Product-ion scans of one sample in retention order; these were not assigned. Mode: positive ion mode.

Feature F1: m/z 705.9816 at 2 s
582.0217/5%, 602.0234/29%, 644.0103/100%, 645.0219/13%, 705.9807/40%

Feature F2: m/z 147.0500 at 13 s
68.9830/13%, 69.9806/2%, 84.0818/8%, 84.9603/100%, 85.9623/4%, 86.9572/4%, 86.9925/15%, 88.9526/11%, 99.0297/3%, 101.0264/3%, 102.9719/6%, 105.0032/10%, 107.0019/3%, 116.9327/3%

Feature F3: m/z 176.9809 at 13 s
68.9833/18%, 69.9855/4%, 70.9808/6%, 84.9603/100%, 86.9932/24%, 87.9934/8%, 88.9539/12%, 97.9915/3%, 102.9716/7%, 105.0036/21%, 107.0006/3%, 114.9862/4%, 123.0135/3%, 132.9958/3%

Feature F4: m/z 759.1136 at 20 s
121.0647/33%, 122.0668/3%, 138.0905/13%, 622.0287/100%, 623.0296/16%, 624.0317/3%, 644.0143/2%

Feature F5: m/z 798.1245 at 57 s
132.0787/5%, 159.0911/11%, 160.0763/100%, 161.0767/14%, 177.1020/56%, 178.1097/9%, 622.0349/10%

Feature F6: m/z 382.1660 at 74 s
84.9602/6%, 138.0233/9%, 156.0333/14%, 174.0454/6%, 184.0278/99%, 185.0308/5%, 192.0527/3%, 202.0389/100%, 203.0402/9%, 220.0484/28%, 221.0503/3%, 283.0970/18%, 284.0974/2%, 301.1053/4%

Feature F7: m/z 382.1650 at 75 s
84.9595/5%, 138.0233/4%, 156.0341/11%, 174.0438/7%, 184.0283/83%, 185.0291/7%, 202.0390/100%, 203.0403/6%, 220.0495/33%, 221.0535/2%, 255.1021/3%, 283.0988/20%, 301.1084/5%

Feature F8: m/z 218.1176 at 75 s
84.9602/10%, 100.0756/5%, 119.0491/6%, 122.0578/100%, 123.0608/7%, 128.0569/4%, 137.0595/22%, 138.0233/8%, 140.0691/3%, 146.0639/19%, 156.0322/15%, 172.0053/10%, 174.0232/4%, 174.0436/9%, 185.9852/3%, 192.0561/7%

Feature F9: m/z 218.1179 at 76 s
82.0651/4%, 84.9628/6%, 100.0762/4%, 119.0491/3%, 122.0581/100%, 128.0536/9%, 137.0594/29%, 138.0234/8%, 139.0246/3%, 146.0651/8%, 153.9939/3%, 156.0329/13%, 172.0081/4%, 174.0439/12%, 190.0182/3%, 192.0576/3%

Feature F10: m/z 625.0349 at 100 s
393.9710/3%, 455.9879/2%, 475.9920/3%, 477.9894/4%, 540.0063/12%, 558.0154/4%, 622.0287/100%, 623.0315/17%

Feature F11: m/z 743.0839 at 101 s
105.0709/27%, 122.0578/15%, 122.0958/15%, 123.0936/4%, 540.0118/4%, 621.9493/4%, 622.0290/100%, 623.0323/23%, 644.0110/89%, 645.0093/14%

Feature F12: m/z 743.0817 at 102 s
105.0711/21%, 122.0581/15%, 122.0978/10%, 540.0104/4%, 622.0299/99%, 623.0274/17%, 644.0119/100%, 645.0093/20%, 646.0172/5%, 705.9885/4%

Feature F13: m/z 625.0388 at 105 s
393.9717/3%, 413.9771/2%, 455.9879/2%, 475.9941/3%, 477.9897/5%, 540.0063/13%, 558.0168/4%, 622.0292/100%, 623.0316/17%

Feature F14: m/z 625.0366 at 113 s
393.9712/3%, 455.9890/2%, 475.9933/3%, 477.9893/5%, 540.0063/12%, 558.0162/3%, 622.0289/100%, 623.0314/18%

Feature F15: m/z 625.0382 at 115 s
393.9705/2%, 455.9891/2%, 475.9946/2%, 477.9898/4%, 540.0056/13%, 558.0162/4%, 622.0288/100%, 623.0314/17%

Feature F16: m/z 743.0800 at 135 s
105.0686/5%, 122.0572/35%, 622.0280/24%, 623.0261/7%, 644.0084/100%, 645.0107/11%, 705.9766/8%

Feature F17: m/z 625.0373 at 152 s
393.9708/3%, 455.9869/2%, 475.9944/3%, 477.9896/5%, 540.0070/12%, 558.0164/4%, 622.0290/100%, 623.0316/17%

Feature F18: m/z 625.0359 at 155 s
393.9713/3%, 455.9884/2%, 475.9937/3%, 477.9901/5%, 540.0073/12%, 558.0184/4%, 622.0289/100%, 623.0313/17%

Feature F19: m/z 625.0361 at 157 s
393.9694/2%, 455.9869/2%, 475.9929/3%, 477.9897/4%, 540.0057/12%, 558.0163/3%, 622.0285/100%, 623.0314/18%

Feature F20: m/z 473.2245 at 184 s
116.0704/14%, 122.0608/2%, 166.0493/3%, 195.0767/74%, 196.0786/6%, 213.0865/4%, 223.0710/100%, 224.0748/14%, 232.1463/3%, 294.1452/11%, 322.1392/7%

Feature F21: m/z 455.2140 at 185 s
70.0666/5%, 84.0806/3%, 101.0714/4%, 116.0698/11%, 128.0702/3%, 129.1026/4%, 149.0735/3%, 173.0906/4%, 195.0766/61%, 196.0814/11%, 213.0873/5%, 223.0709/100%, 224.0729/13%, 232.1388/6%, 280.1559/4%, 294.1451/8%, 322.1371/7%, 447.7103/4%

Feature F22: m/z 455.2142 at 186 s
116.0708/13%, 122.0599/4%, 130.0864/3%, 149.0707/3%, 179.0794/2%, 195.0765/77%, 196.0796/9%, 213.0886/3%, 223.0713/100%, 224.0742/14%, 276.1341/2%, 294.1448/4%, 322.1419/3%

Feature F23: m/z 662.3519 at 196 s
231.1120/19%, 232.1151/5%, 302.1552/5%, 345.1912/34%, 346.1988/6%, 373.1863/56%, 374.1957/13%, 385.1821/8%, 402.2129/78%, 403.2185/8%, 404.2257/6%, 430.2078/64%, 431.2108/21%, 472.2509/6%, 501.2788/8%, 529.2755/100%, 530.2783/32%, 531.2820/5%

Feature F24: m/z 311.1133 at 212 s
107.0480/11%, 120.0821/11%, 121.0646/5%, 122.0377/8%, 130.0862/4%, 137.0595/100%, 138.0645/11%, 139.0869/4%, 145.0291/6%, 169.1322/4%, 177.0540/4%, 178.9967/6%, 179.0707/29%, 180.0752/5%, 205.0158/26%, 223.0269/33%, 230.1423/5%, 241.0412/18%

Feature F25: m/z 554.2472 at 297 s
81.0692/2%, 371.2531/2%, 413.2563/3%, 481.2435/3%, 500.2119/3%, 502.2611/3%, 518.2205/3%, 536.2305/10%, 537.2356/5%, 551.3502/2%, 554.2463/100%

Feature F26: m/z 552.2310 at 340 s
161.1330/7%, 175.1473/7%, 201.1647/12%, 317.0408/6%, 395.2264/69%, 396.2267/17%, 413.2369/75%, 414.2360/26%, 431.2476/53%, 432.2499/15%, 493.1920/100%, 494.1925/17%, 495.2035/8%, 511.2033/80%, 512.2012/16%, 513.2081/15%, 529.2120/42%, 530.2136/19%

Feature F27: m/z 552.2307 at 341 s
120.0802/12%, 166.0870/13%, 335.2387/16%, 395.2253/76%, 396.2314/14%, 413.2352/100%, 414.2431/26%, 431.2475/36%, 432.2520/13%, 449.2595/9%, 493.1911/73%, 494.1966/24%, 511.2035/91%, 512.2068/22%, 529.2126/83%, 530.2139/25%, 531.2184/9%, 547.2261/15%

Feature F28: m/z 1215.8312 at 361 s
435.2498/5%, 805.5330/2%, 819.5071/15%, 820.5133/15%, 821.5237/100%, 822.5260/52%, 823.5391/98%, 824.5422/50%, 825.5432/16%, 826.5410/4%, 827.5403/3%

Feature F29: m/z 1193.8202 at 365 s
413.2675/100%, 414.2689/26%, 415.2737/4%, 431.2768/3%, 803.5423/10%, 804.5447/6%

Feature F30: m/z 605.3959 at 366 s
325.2526/26%, 355.2650/21%, 371.2604/15%, 400.2447/49%, 400.7468/28%, 408.2415/60%, 408.7443/42%, 409.2488/90%, 409.7515/40%, 410.2535/19%, 417.2489/40%, 417.7508/18%, 418.2539/33%, 426.2518/100%, 426.7533/41%, 427.2169/44%, 427.2553/16%, 445.2261/45%

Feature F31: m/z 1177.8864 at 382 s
339.2688/9%, 340.2720/2%, 357.2797/100%, 358.2828/39%, 359.2859/5%, 375.2898/26%, 376.2931/7%, 393.3006/3%, 767.5818/4%, 768.5867/2%, 785.5935/21%, 786.5968/11%, 787.6011/3%

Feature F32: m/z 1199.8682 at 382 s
413.2666/14%, 414.2705/4%, 415.2826/100%, 416.2862/26%, 417.2894/4%, 433.2934/13%, 434.2964/3%, 807.5750/18%, 808.5782/9%, 809.5821/3%

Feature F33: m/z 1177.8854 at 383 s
339.2688/7%, 357.2794/100%, 358.2826/30%, 359.2857/4%, 373.2739/2%, 375.2896/19%, 376.2932/5%, 393.2999/2%, 767.5819/3%, 785.5926/14%, 786.5964/8%

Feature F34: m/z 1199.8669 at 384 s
413.2666/44%, 414.2699/13%, 415.2823/100%, 416.2859/26%, 417.2896/4%, 433.2930/13%, 434.2968/3%, 807.5743/18%, 808.5775/9%, 809.5816/3%

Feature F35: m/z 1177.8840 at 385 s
339.2680/7%, 355.2647/5%, 357.2793/100%, 358.2824/28%, 359.2853/3%, 373.2738/6%, 375.2894/16%, 376.2932/4%, 783.5768/2%, 785.5912/9%, 786.5956/5%

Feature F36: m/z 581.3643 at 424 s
147.1158/4%, 243.1688/12%, 303.1921/6%, 315.1257/4%, 581.3656/100%

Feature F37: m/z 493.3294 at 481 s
491.3124/28%, 493.3285/100%

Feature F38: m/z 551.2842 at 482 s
80.9485/4%, 491.3120/2%, 492.3162/2%, 493.3274/10%, 494.3336/5%, 513.2938/30%, 514.3000/13%, 515.3108/100%, 516.3146/27%, 517.3165/5%, 533.3217/7%, 545.3109/4%

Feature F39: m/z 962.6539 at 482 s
491.3133/17%, 492.3195/7%, 493.3296/100%, 494.3324/27%, 495.3353/6%

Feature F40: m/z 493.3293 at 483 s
491.3156/15%, 493.3290/100%

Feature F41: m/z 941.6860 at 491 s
191.1445/6%, 207.1778/11%, 229.1961/15%, 230.1969/6%, 247.2052/33%, 295.2402/10%, 296.2455/10%, 297.2581/22%, 313.2544/14%, 339.2281/7%, 407.3313/6%, 425.3403/10%, 435.3286/71%, 436.3253/29%, 453.3375/100%, 454.3367/27%, 471.3453/13%, 472.3512/11%

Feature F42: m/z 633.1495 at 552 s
223.0614/5%, 224.0632/3%, 283.0446/3%, 285.0102/4%, 287.0067/3%, 299.0622/8%, 300.0692/3%, 301.0561/3%, 302.0585/4%, 335.7701/3%, 355.0714/6%, 356.0672/6%, 357.0680/11%, 358.0673/5%, 361.0288/3%, 372.0968/3%, 431.0905/3%, 633.1523/100%

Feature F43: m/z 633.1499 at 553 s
167.0580/2%, 223.0635/5%, 224.0638/3%, 225.0499/4%, 267.0016/3%, 268.0005/2%, 281.0464/2%, 285.0099/4%, 287.0110/3%, 299.0633/5%, 300.0656/2%, 301.0550/5%, 355.0742/6%, 356.0691/6%, 357.0679/12%, 358.0679/5%, 373.0977/4%, 633.1492/100%

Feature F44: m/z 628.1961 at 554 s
73.0490/9%, 149.0452/7%, 223.0637/44%, 224.0645/10%, 225.0441/10%, 266.9993/17%, 281.0513/19%, 285.0101/39%, 287.0069/8%, 299.0605/40%, 300.0605/15%, 341.0121/11%, 355.0710/100%, 356.0717/29%, 357.0685/13%, 359.0278/16%, 371.0984/23%, 429.0955/12%

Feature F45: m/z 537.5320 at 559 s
184.8868/5%, 256.2667/7%, 281.2935/13%, 282.2805/100%, 283.2842/14%, 299.3051/11%, 307.1124/7%, 318.7924/6%

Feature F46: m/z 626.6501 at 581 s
190.9034/8%, 245.9349/4%, 270.9807/4%, 393.9692/5%, 394.9742/5%, 417.9709/4%, 456.9920/6%, 477.0015/3%, 477.9907/7%, 479.9997/5%, 540.0027/7%, 541.0123/20%, 542.0206/6%, 560.0166/4%, 622.0205/10%, 623.0319/100%, 624.0323/88%, 625.0453/16%

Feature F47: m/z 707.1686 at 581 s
167.0534/3%, 223.0620/7%, 224.0638/5%, 225.0498/2%, 281.0503/3%, 285.0092/2%, 299.0616/6%, 300.0622/3%, 301.0577/2%, 343.0208/2%, 355.0675/9%, 356.0720/6%, 357.0685/14%, 361.0291/3%, 371.1012/2%, 373.1040/2%, 431.0863/4%, 707.1685/100%

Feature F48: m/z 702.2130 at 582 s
149.0434/13%, 223.0638/59%, 225.0426/19%, 266.9997/13%, 281.0509/21%, 285.0104/47%, 297.0824/13%, 299.0619/36%, 300.0627/18%, 341.0163/30%, 355.0688/100%, 356.0708/43%, 357.0692/28%, 359.0288/50%, 360.0272/14%, 371.0997/39%, 372.1007/13%, 429.0879/18%

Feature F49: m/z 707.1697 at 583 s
73.0478/3%, 223.0657/7%, 224.0661/4%, 225.0527/7%, 268.9952/4%, 281.0503/3%, 286.0132/3%, 297.0880/3%, 299.0622/4%, 300.0727/3%, 301.0637/5%, 355.0676/8%, 356.0689/12%, 357.0705/9%, 359.0306/4%, 360.0275/3%, 361.0222/6%, 707.1703/100%

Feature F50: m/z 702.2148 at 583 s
73.0478/12%, 223.0629/53%, 225.0436/24%, 267.0007/12%, 281.0505/27%, 285.0089/38%, 299.0627/38%, 300.0701/15%, 341.0178/25%, 355.0711/100%, 356.0734/60%, 357.0678/23%, 359.0300/35%, 360.0287/25%, 361.0298/14%, 371.1018/35%, 429.0900/34%, 430.0948/13%

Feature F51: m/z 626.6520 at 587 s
190.9012/4%, 289.9412/5%, 351.9585/3%, 414.9803/3%, 415.9753/5%, 456.9915/5%, 476.9952/4%, 478.0008/5%, 478.9914/3%, 479.9918/3%, 540.0137/5%, 541.0042/15%, 542.0090/12%, 559.0139/5%, 622.0310/5%, 623.0331/100%, 624.0328/64%, 625.0405/6%

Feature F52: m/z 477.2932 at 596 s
121.0136/5%, 147.1170/15%, 251.0458/11%, 253.0407/100%, 254.0453/11%, 271.0555/6%, 307.1065/9%, 309.1044/75%, 310.1109/23%, 327.1216/5%, 363.1663/7%, 365.1683/42%, 366.1695/8%, 421.2347/4%, 461.2609/5%

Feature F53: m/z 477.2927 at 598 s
80.9492/8%, 91.0551/7%, 127.0352/4%, 147.1169/11%, 155.0214/5%, 251.0450/8%, 253.0431/100%, 254.0456/28%, 271.0510/21%, 309.1057/55%, 310.1099/8%, 363.1667/8%, 365.1682/40%, 366.1707/10%, 405.1908/5%, 461.2556/6%

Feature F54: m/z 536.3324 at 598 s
253.0425/30%, 281.2939/17%, 282.2803/100%, 283.2844/18%, 299.3058/14%, 300.3063/3%, 307.1010/4%, 309.1051/39%, 318.7951/4%, 327.1182/4%, 336.8065/4%, 363.7887/5%, 365.1672/53%, 366.1665/5%, 408.7883/3%, 421.2293/7%, 453.7816/4%, 499.2757/11%

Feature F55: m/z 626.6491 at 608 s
190.9013/3%, 331.9532/4%, 393.9639/4%, 394.9722/4%, 414.9867/3%, 415.9687/6%, 434.9814/2%, 476.9920/3%, 477.9876/3%, 478.9859/4%, 541.0146/13%, 542.0131/8%, 559.0163/5%, 560.0177/2%, 622.0303/6%, 623.0328/100%, 624.0338/77%, 625.0352/12%

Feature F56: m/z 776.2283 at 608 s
223.0648/32%, 225.0443/14%, 267.0006/8%, 281.0523/14%, 285.0118/21%, 286.0129/7%, 299.0624/47%, 341.0194/16%, 355.0705/100%, 356.0700/38%, 357.0657/22%, 359.0296/33%, 360.0266/11%, 361.0265/8%, 371.1032/32%, 372.1015/12%, 429.0882/27%, 430.0927/13%

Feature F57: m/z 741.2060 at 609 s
147.0657/25%, 149.0451/57%, 167.0554/35%, 221.0851/30%, 225.0448/29%, 239.0933/35%, 281.0506/80%, 282.0512/24%, 285.0101/24%, 299.0628/100%, 300.0615/39%, 341.0175/29%, 344.9755/20%, 355.0728/31%, 359.0282/78%, 360.0290/26%, 415.0354/48%, 429.0884/20%

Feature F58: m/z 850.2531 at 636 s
223.0638/20%, 224.0630/6%, 281.0511/13%, 285.0096/19%, 299.0614/27%, 300.0621/9%, 341.0155/11%, 355.0710/100%, 356.0701/30%, 357.0672/17%, 359.0291/25%, 361.0269/7%, 371.1020/34%, 372.1001/13%, 373.0968/9%, 429.0876/21%, 430.0885/13%, 445.1193/12%

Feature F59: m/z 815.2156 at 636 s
221.0849/32%, 225.0437/28%, 239.0956/54%, 240.0954/12%, 266.9995/12%, 281.0529/29%, 285.0103/27%, 299.0624/43%, 300.0612/15%, 301.0637/14%, 341.0134/15%, 355.0690/100%, 356.0742/44%, 357.0698/26%, 359.0278/23%, 415.0333/28%, 416.0342/13%, 429.0877/13%

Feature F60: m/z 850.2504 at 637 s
149.0442/12%, 223.0644/30%, 266.9991/12%, 281.0498/18%, 285.0119/22%, 297.0829/22%, 299.0609/31%, 300.0674/12%, 341.0182/18%, 355.0705/100%, 356.0706/38%, 357.0686/19%, 359.0271/33%, 360.0302/11%, 371.1022/41%, 372.0992/21%, 429.0891/29%, 445.1148/12%

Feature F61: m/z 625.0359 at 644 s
393.9692/2%, 455.9868/2%, 475.9932/2%, 477.9894/4%, 540.0060/11%, 558.0172/4%, 622.0287/100%, 623.0309/18%

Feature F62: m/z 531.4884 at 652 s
165.0141/3%, 262.8600/3%, 316.7993/4%, 318.7935/7%, 336.8011/5%, 363.1758/4%, 363.7888/9%, 379.7952/5%, 381.8027/7%, 406.7956/4%, 408.7891/10%, 426.7939/6%, 453.7746/3%, 471.7938/3%, 487.8143/3%, 531.4868/100%

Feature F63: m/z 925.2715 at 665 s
149.0450/10%, 223.0646/26%, 281.0497/13%, 285.0104/12%, 299.0615/24%, 341.0183/21%, 355.0707/100%, 356.0717/39%, 357.0689/17%, 359.0293/26%, 360.0281/11%, 371.1010/45%, 372.1010/16%, 429.0881/32%, 430.0876/15%, 445.1180/17%, 922.0102/34%, 923.0203/10%

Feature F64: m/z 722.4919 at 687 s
117.9593/2%, 439.2025/8%, 495.2654/27%, 496.2705/16%, 551.3282/42%, 552.3334/16%, 553.3359/4%, 607.3900/40%, 608.3291/2%, 608.3905/17%, 609.4086/4%, 663.4562/22%, 664.4641/11%, 665.4623/4%, 685.4365/100%, 686.4420/34%, 687.4457/4%

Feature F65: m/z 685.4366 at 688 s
685.4357/100%

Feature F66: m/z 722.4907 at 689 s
383.1455/2%, 439.2058/6%, 495.2651/27%, 496.2730/10%, 551.3288/30%, 552.3314/14%, 553.3456/3%, 607.3903/30%, 608.3928/13%, 609.3917/3%, 663.4537/15%, 664.4585/8%, 665.4646/3%, 685.3052/2%, 685.4352/100%, 686.4404/29%, 687.4413/3%

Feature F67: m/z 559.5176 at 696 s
557.4384/4%, 559.5171/100%

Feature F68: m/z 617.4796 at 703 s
117.9622/6%, 269.9433/6%, 289.9441/9%, 331.9534/8%, 353.9600/5%, 373.9670/5%, 393.9718/16%, 395.9623/7%, 413.9697/8%, 415.9729/13%, 455.9850/16%, 475.9962/21%, 477.9852/33%, 540.0043/74%, 558.0190/23%, 559.5169/100%, 560.5221/41%, 615.5759/19%

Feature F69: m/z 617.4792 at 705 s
289.9436/6%, 329.9565/6%, 331.9537/12%, 351.9632/8%, 353.9598/6%, 393.9710/20%, 413.9724/15%, 415.9745/14%, 455.9872/18%, 457.9805/8%, 476.0011/18%, 477.9908/29%, 540.0091/96%, 541.0094/6%, 558.0138/32%, 559.5173/100%, 560.5192/29%, 615.5777/20%

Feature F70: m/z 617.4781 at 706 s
267.9385/7%, 274.9308/8%, 289.9439/7%, 331.9540/13%, 351.9573/7%, 353.9622/7%, 393.9705/28%, 413.9784/18%, 415.9707/11%, 455.9856/16%, 457.9837/13%, 475.9951/27%, 477.9891/39%, 540.0070/94%, 558.0169/48%, 559.5174/100%, 560.5206/36%, 615.5770/30%

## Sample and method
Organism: Acinonyx jubatus
MS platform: maXis
Study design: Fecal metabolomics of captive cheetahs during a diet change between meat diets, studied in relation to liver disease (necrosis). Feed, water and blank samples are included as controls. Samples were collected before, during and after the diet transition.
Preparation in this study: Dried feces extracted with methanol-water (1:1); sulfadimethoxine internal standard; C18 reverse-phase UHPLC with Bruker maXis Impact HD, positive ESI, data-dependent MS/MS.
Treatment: diet change to new meat diet
Health: healthy
Material: feces
Time: DAY 16
Method: C18 positive ESI maXis
Study: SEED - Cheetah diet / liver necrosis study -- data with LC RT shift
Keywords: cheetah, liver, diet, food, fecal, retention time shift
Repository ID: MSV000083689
